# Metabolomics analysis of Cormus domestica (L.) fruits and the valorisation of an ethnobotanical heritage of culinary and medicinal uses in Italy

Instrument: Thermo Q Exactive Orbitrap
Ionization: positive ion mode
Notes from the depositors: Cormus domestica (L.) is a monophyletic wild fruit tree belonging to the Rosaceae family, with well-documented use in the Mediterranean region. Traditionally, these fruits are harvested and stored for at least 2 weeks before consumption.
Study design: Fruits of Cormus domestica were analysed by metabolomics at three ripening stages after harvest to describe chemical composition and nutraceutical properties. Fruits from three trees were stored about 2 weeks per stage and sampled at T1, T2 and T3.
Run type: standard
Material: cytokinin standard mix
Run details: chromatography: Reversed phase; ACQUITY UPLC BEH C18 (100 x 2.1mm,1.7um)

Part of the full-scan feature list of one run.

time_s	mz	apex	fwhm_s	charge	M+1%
690	456.4044	5.5e5	1	-	-
690	839.6361	4.8e5	2	-	-
690	421.3287	4.4e5	4	-	-
690	161.0562	2.9e5	2	-	-
690	143.1064	2.8e5	8	-	-
690	374.3389	2.3e6	2	1	21
690	141.9584	1.1e6	24	-	-
690	149.0062	8.6e5	7	-	-
690	411.4302	4.7e5	1	-	-
690	240.9024	3.3e5	13	-	-
690	106.9636	2.9e5	18	-	-
690	193.0082	2.8e5	3	-	-
691	267.1199	3.6e5	35	-	-
691	554.8541	3.0e5	8	-	-
691	227.0886	2.6e5	6	-	-
691	541.1202	1.8e6	2	1	48
691	564.1962	6.9e5	2	-	-
691	580.1908	4.9e5	1	-	-
691	262.9923	3.1e5	19	-	-
691	210.9055	2.7e5	4	-	-
691	88.9527	3.0e5	29	-	-
691	249.1094	2.9e5	3	-	-
692	209.0330	4.8e5	90	-	-
692	297.2400	3.5e5	45	-	-
692	166.0642	3.3e5	5	-	-
692	230.9660	3.2e5	13	-	-
692	321.2397	3.1e5	3	-	-
692	269.1721	3.1e5	8	-	-
692	168.9191	2.9e5	14	-	-
692	287.1324	2.7e5	3	-	-
692	100.0755	3.2e5	6	-	-
692	104.0704	3.2e5	9	-	-
692	337.1981	2.6e5	3	-	-
692	149.0230	1.8e6	5	-	-
693	581.4379	4.5e5	2	-	-
693	506.4199	3.2e5	1	-	-
693	195.0873	3.0e5	4	-	-
693	492.4040	3.0e5	2	-	-
693	269.2474	2.9e5	3	-	-
693	133.0396	3.2e5	3	-	-
693	228.9555	2.8e5	8	-	-
694	425.3620	4.9e5	8	-	-
694	255.1489	3.4e5	11	-	-
694	162.9915	1.1e6	3	-	-
694	149.9717	2.9e5	9	-	-
694	465.3336	1.4e6	2	1	31
694	138.0548	2.9e5	3	-	-
694	478.3885	2.6e5	1	-	-
695	472.4355	1.6e6	2	1	29
695	444.4043	9.0e5	2	-	-
695	486.4513	6.7e5	2	-	-
695	517.3474	5.0e5	2	-	-
695	511.3300	4.2e5	1	-	-
695	194.9797	3.1e5	5	-	-
695	362.3390	7.7e5	2	-	-
695	340.3571	3.9e5	1	-	-
695	159.0156	3.7e5	23	-	-
695	311.1825	3.3e5	9	-	-
695	334.9145	2.7e5	5	-	-
695	128.0680	4.1e5	24	-	-
695	165.0882	3.9e5	40	-	-
695	146.0810	3.3e5	14	-	-
695	135.9997	3.1e5	18	-	-
695	172.0940	3.0e5	6	-	-
695	521.3806	7.7e5	2	-	-
695	84.0806	3.8e5	4	-	-
695	554.8540	3.1e5	9	-	-
695	116.0705	2.9e5	3	-	-
695	367.2451	2.9e5	10	-	-
696	161.9856	3.6e5	14	-	-
696	237.0738	2.9e5	4	-	-
696	178.9746	2.8e5	7	-	-
696	441.3333	2.3e6	2	1	28
696	149.0229	1.9e6	1	-	-
696	388.3546	4.6e5	1	-	-
696	228.9555	2.8e5	3	-	-
696	157.0019	2.7e5	3	-	-
696	289.9251	3.2e5	17	-	-
696	281.1356	2.8e5	5	-	-
696	111.0803	2.6e5	8	-	-
697	276.2295	6.5e5	9	-	-
697	302.2452	4.7e5	8	-	-
697	228.2318	3.4e5	3	-	-
697	269.2472	3.3e5	9	-	-
697	349.2345	3.2e5	8	-	-
697	575.4118	2.6e5	6	-	-
697	100.9582	2.6e5	4	-	-
697	551.6312	2.6e5	5	-	-
697	381.2607	3.1e5	4	-	-
697	420.8847	2.8e5	4	-	-
697	333.0484	2.7e5	2	-	-
697	390.3701	1.0e6	2	1	34
698	368.3883	1.6e6	2	1	25
698	149.0229	1.7e6	3	-	-
698	142.0837	3.2e5	29	-	-
698	437.3596	6.7e5	2	-	-
698	516.8498	2.9e5	6	-	-
698	139.1116	2.7e5	3	-	-
699	149.0070	8.7e5	5	-	-
699	116.9900	4.5e5	12	-	-
699	135.9924	2.9e5	12	-	-
699	187.0935	2.9e5	9	-	-
699	240.9025	3.3e5	4	-	-
699	216.9992	3.2e5	16	-	-
699	121.9825	2.6e5	7	-	-
699	262.9158	3.6e5	9	-	-
699	193.1308	3.4e5	17	-	-
699	241.1043	3.2e5	10	-	-
699	645.5420	2.8e5	3	-	-
700	116.0705	3.2e5	6	-	-
700	104.0704	3.1e5	4	-	-
700	158.0866	2.7e5	8	-	-
700	416.3858	4.5e5	2	-	-
700	158.0962	3.4e5	38	-	-
700	100.0755	3.2e5	8	-	-
700	183.1017	3.1e5	10	-	-
700	227.9693	2.8e5	4	-	-
700	120.0195	2.7e5	3	-	-
700	162.9914	1.1e6	4	-	-
700	394.4038	7.0e5	2	-	-
700	152.0082	3.2e5	2	-	-
701	230.9660	3.3e5	9	-	-
701	155.1067	3.0e5	11	-	-
701	194.9796	3.1e5	4	-	-
701	109.0646	2.6e5	1	-	-
701	185.0417	3.8e5	42	-	-
701	138.0548	3.3e5	3	-	-
701	193.0081	3.0e5	3	-	-
701	517.3700	2.9e5	4	-	-
701	164.9464	2.7e5	7	-	-
701	501.3754	2.9e5	3	-	-
701	162.9497	2.8e5	4	-	-
702	187.1326	3.1e5	3	-	-
702	116.9902	5.2e5	10	-	-
702	210.9364	3.2e5	6	-	-
703	149.0228	1.6e6	1	-	-
703	133.9725	3.3e5	8	-	-
703	269.1720	3.2e5	10	-	-
703	143.1064	2.9e5	5	-	-
703	281.1357	2.9e5	5	-	-
703	165.9877	2.8e5	3	-	-
703	409.3283	6.3e5	2	-	-
703	160.0453	3.2e5	7	-	-
703	123.0915	2.9e5	4	-	-
703	228.2319	3.6e5	3	-	-
703	129.0656	2.7e5	3	-	-
704	469.3283	1.5e6	2	1	32
704	167.0675	3.9e5	36	-	-
704	162.9914	9.8e5	4	-	-
704	136.9693	2.9e5	7	-	-
704	153.0700	3.0e5	13	-	-
704	257.1356	2.7e5	4	-	-
705	274.9057	3.4e5	5	-	-
705	159.9669	2.6e5	6	-	-
705	615.1390	2.3e6	2	1	57
705	638.2148	1.6e6	2	1	51
705	153.0519	4.6e5	60	-	-
705	144.1380	4.0e5	42	-	-
705	351.2500	3.4e5	43	-	-
705	132.1017	3.2e5	24	-	-
705	90.0912	3.1e5	10	-	-
705	523.6002	2.7e5	2	-	-
705	237.0794	2.6e5	3	-	-
705	654.2097	9.7e5	2	-	-
705	149.9717	3.7e5	18	-	-
705	440.8687	3.5e5	25	-	-
705	311.1825	3.0e5	1	-	-
705	178.9832	2.9e5	5	-	-
705	517.3704	2.9e5	3	-	-
705	111.0803	2.7e5	3	-	-
706	121.9825	2.7e5	3	-	-
706	214.9171	3.5e5	25	-	-
706	283.1513	3.3e5	14	-	-
706	147.0501	2.7e5	2	-	-
707	420.8847	4.0e5	7	-	-
707	129.9593	4.0e5	35	-	-
707	337.2708	3.0e5	6	-	-
707	631.5740	1.5e6	2	1	36
707	162.9913	1.1e6	2	-	-
707	659.5215	7.5e5	6	1	39
707	84.0806	5.3e5	23	-	-
707	76.0473	5.2e5	146	-	-
707	449.3952	5.1e5	2	-	-
707	599.4276	3.4e5	2	-	-
707	167.1069	2.8e5	3	-	-
708	149.0230	2.0e6	21	-	-
708	149.0183	7.0e5	6	-	-
708	116.9479	3.5e5	2	-	-
708	172.0941	3.4e5	22	-	-
708	269.1719	2.8e5	3	-	-
708	691.5476	6.4e5	4	-	-
708	317.1145	4.6e5	53	-	-
708	100.0755	3.3e5	5	-	-
708	501.3755	3.0e5	3	-	-
708	476.9063	2.9e5	4	-	-
708	110.0598	2.8e5	3	-	-
708	168.9190	2.8e5	4	-	-
708	72.0806	2.8e5	9	-	-
709	205.0861	4.6e5	69	-	-
709	133.9724	3.6e5	9	-	-
709	161.9855	2.7e5	3	-	-
709	74.0680	4.2e5	25	-	-
709	297.1670	3.9e5	55	-	-
709	333.0483	2.9e5	8	-	-
709	689.5316	2.9e5	1	-	-
709	207.0988	4.6e5	59	-	-
709	210.0065	4.6e5	26	-	-
709	384.8710	3.0e5	4	-	-
709	393.2097	2.9e5	3	-	-
710	252.9603	3.3e5	4	-	-
710	159.0151	3.0e5	1	-	-
710	90.0912	3.0e5	6	-	-
710	187.0936	3.0e5	3	-	-
710	388.3419	2.6e5	3	-	-
710	162.9914	1.2e6	4	-	-
710	158.0962	4.0e5	18	-	-
710	241.1042	3.0e5	4	-	-
710	262.9922	2.9e5	19	-	-
710	172.1330	2.8e5	2	-	-
710	631.4895	3.4e5	3	-	-
710	281.1357	3.3e5	6	-	-
710	138.0664	2.9e5	3	-	-
711	381.2608	3.4e5	22	-	-
711	334.9144	3.2e5	6	-	-
711	196.0136	3.1e5	5	-	-
711	413.3013	3.1e5	10	-	-
711	308.8683	2.7e5	3	-	-
711	179.1036	2.7e5	9	-	-
711	523.6000	4.1e5	7	-	-
711	854.7279	3.2e5	4	-	-
711	304.9331	3.0e5	5	-	-
712	305.2449	3.9e5	50	-	-
712	113.1072	3.6e5	19	-	-
712	283.1512	3.3e5	3	-	-
712	243.2872	3.2e5	3	-	-
712	228.2318	3.0e5	3	-	-
712	117.1466	3.0e5	3	-	-
712	162.9497	2.9e5	12	-	-
712	657.5056	1.1e6	3	1	54
712	144.1380	4.4e5	52	-	-
712	138.9892	4.1e5	57	-	-
712	101.0596	4.1e5	28	-	-
712	217.0468	3.7e5	48	-	-
712	152.0082	3.6e5	7	-	-
712	138.0548	3.1e5	2	-	-
712	204.1415	2.9e5	3	-	-
712	121.9825	2.8e5	5	-	-
712	125.1072	2.7e5	4	-	-
713	123.0915	3.3e5	3	-	-
713	168.9191	2.7e5	2	-	-
713	225.1456	3.6e5	16	-	-
713	284.2946	3.5e5	6	-	-
713	379.2450	3.2e5	8	-	-
713	172.1330	2.9e5	3	-	-
713	162.9914	9.7e5	1	-	-
713	437.3452	2.9e5	3	-	-
714	141.9583	1.1e6	29	-	-
714	211.1298	3.9e5	32	-	-
714	381.2971	3.4e5	10	-	-
714	274.9056	3.2e5	13	-	-
714	193.0082	2.8e5	3	-	-
714	262.9158	3.0e5	7	-	-
714	165.0881	3.6e5	11	-	-
714	287.1323	3.3e5	13	-	-
714	143.1063	2.7e5	4	-	-
714	130.0554	2.6e5	2	-	-
714	827.7089	1.9e6	17	1	63
714	171.0737	3.6e5	57	-	-
714	120.0195	3.2e5	15	-	-
714	159.0128	3.2e5	5	-	-
714	100.9582	2.9e5	8	-	-
714	134.9803	2.6e5	3	-	-
715	413.3014	3.3e5	3	-	-
715	283.1512	2.7e5	4	-	-
715	135.9924	2.9e5	10	-	-
715	241.0678	2.7e5	6	-	-
715	879.7397	2.6e5	2	-	-
715	882.7588	5.3e5	27	-	-
715	554.8542	4.0e5	17	-	-
715	185.0780	3.9e5	56	-	-
715	187.0575	3.7e5	42	-	-
715	132.1017	2.9e5	7	-	-
715	157.0018	2.7e5	5	-	-
716	658.5090	3.7e5	3	-	-
716	452.8583	3.4e5	17	-	-
716	241.1043	3.2e5	8	-	-
716	135.9997	3.8e5	23	-	-
716	235.1300	2.8e5	3	-	-
716	180.9091	2.7e5	3	-	-
716	337.2709	3.8e5	2	-	-
716	159.0154	3.7e5	11	-	-
716	297.2400	3.3e5	11	-	-
716	304.9332	3.2e5	6	-	-
716	164.9464	3.0e5	2	-	-
716	362.2407	2.9e5	4	-	-
716	243.2871	2.9e5	3	-	-
716	252.9605	2.8e5	3	-	-
717	855.7389	4.1e5	26	-	-
717	138.0548	2.6e5	2	-	-
717	302.2451	4.8e5	18	-	-
717	140.9955	3.9e5	48	-	-
717	230.9659	3.9e5	47	-	-
717	206.9871	2.9e5	8	-	-
717	689.1574	1.2e6	2	-	-
717	712.2334	1.1e6	2	-	-
717	162.9914	1.0e6	4	-	-
717	690.1582	1.0e6	2	-	-
717	713.2343	8.4e5	2	-	-
717	691.1563	7.5e5	1	-	-
717	714.2323	6.6e5	1	-	-
717	331.2162	3.9e5	18	-	-
717	120.9590	3.4e5	23	-	-
717	349.2345	3.4e5	13	-	-
717	351.2500	3.2e5	13	-	-
717	153.0700	3.0e5	7	-	-
717	622.8417	2.7e5	3	-	-
718	149.0066	1.2e6	14	-	-
718	396.4195	6.8e5	2	-	-
718	516.8493	4.0e5	22	-	-
718	295.1514	3.9e5	9	-	-
718	187.0936	3.0e5	7	-	-
718	418.4015	4.9e5	2	-	-
718	228.9555	4.1e5	20	-	-
718	133.0396	3.9e5	10	-	-
718	83.0102	3.5e5	12	-	-
718	240.9024	3.1e5	17	-	-
718	116.0705	3.0e5	6	-	-
718	237.0792	3.0e5	2	-	-
718	162.9584	3.4e5	30	-	-
718	125.1072	2.6e5	2	-	-
718	393.2094	2.6e5	2	-	-
719	193.1308	3.6e5	15	-	-
719	225.1455	3.1e5	6	-	-
719	162.9914	1.1e6	3	-	-
719	829.7194	4.3e5	24	-	-
719	815.7088	3.9e5	5	-	-
719	101.0030	3.5e5	4	-	-
719	908.7747	5.9e5	33	-	-
719	104.1068	3.7e5	41	-	-
719	832.8205	3.6e5	18	-	-
719	843.6827	3.6e5	11	-	-
719	162.9496	3.1e5	2	-	-
720	133.0396	3.6e5	4	-	-
720	301.0750	7.9e5	116	-	-
720	149.0182	7.6e5	16	-	-
720	453.3696	3.9e5	2	-	-
720	135.9924	2.9e5	3	-	-
720	152.0082	2.8e5	4	-	-
720	334.9145	2.6e5	3	-	-
720	854.7283	3.9e5	7	-	-
720	74.0972	3.1e5	3	-	-
720	161.9856	3.7e5	10	-	-
720	221.9376	3.6e5	36	-	-
720	262.9922	3.5e5	13	-	-
720	125.0959	3.5e5	29	-	-
720	211.1299	3.0e5	4	-	-
721	517.3701	2.8e5	2	-	-
721	420.8846	3.4e5	11	-	-
721	138.0548	3.2e5	3	-	-
721	329.7025	5.0e5	2	-	-
721	847.5314	4.7e5	3	-	-
721	166.0642	4.0e5	28	-	-
722	631.3508	1.9e6	3	1	38
722	657.3143	5.2e5	2	-	-
722	354.1485	2.9e5	1	-	-
722	305.1383	2.1e6	2	1	18
722	225.0391	1.7e6	2	-	-
722	705.3553	1.5e6	3	1	41
722	341.2158	1.5e6	2	2	46
722	337.1642	1.4e6	3	1	23
722	193.0129	1.3e6	2	-	-
722	325.2028	1.1e6	2	2	28
722	959.6565	1.1e6	3	1	70
722	939.6881	9.8e5	3	1	60
722	578.4416	9.3e5	1	-	-
722	207.0286	8.7e5	2	-	-
722	435.2733	8.4e5	2	-	-
722	699.3381	6.1e5	2	-	-
722	345.7161	5.6e5	2	-	-
722	142.3438	5.4e5	2	-	-
722	634.5035	4.9e5	2	-	-
722	773.3430	8.2e5	3	-	-
722	334.2085	7.8e5	2	-	-
722	655.3178	6.9e5	2	-	-
722	165.0181	6.8e5	2	-	-
722	647.3999	6.1e5	2	-	-
723	663.3777	9.0e5	2	-	-
723	273.1669	4.8e5	107	-	-
723	1043.7877	1.9e6	2	1	79
723	473.3442	5.2e5	65	-	-
723	196.0136	4.2e5	9	-	-
723	178.9746	4.0e5	41	-	-
723	475.4139	1.2e6	2	1	45
723	107.0490	6.5e5	3	-	-
723	419.3146	4.3e5	11	-	-
724	708.5108	2.3e6	2	1	53
724	520.4719	1.7e6	2	1	34
724	162.9914	1.2e6	4	-	-
724	565.3836	7.2e5	2	-	-
724	559.3660	6.2e5	2	-	-
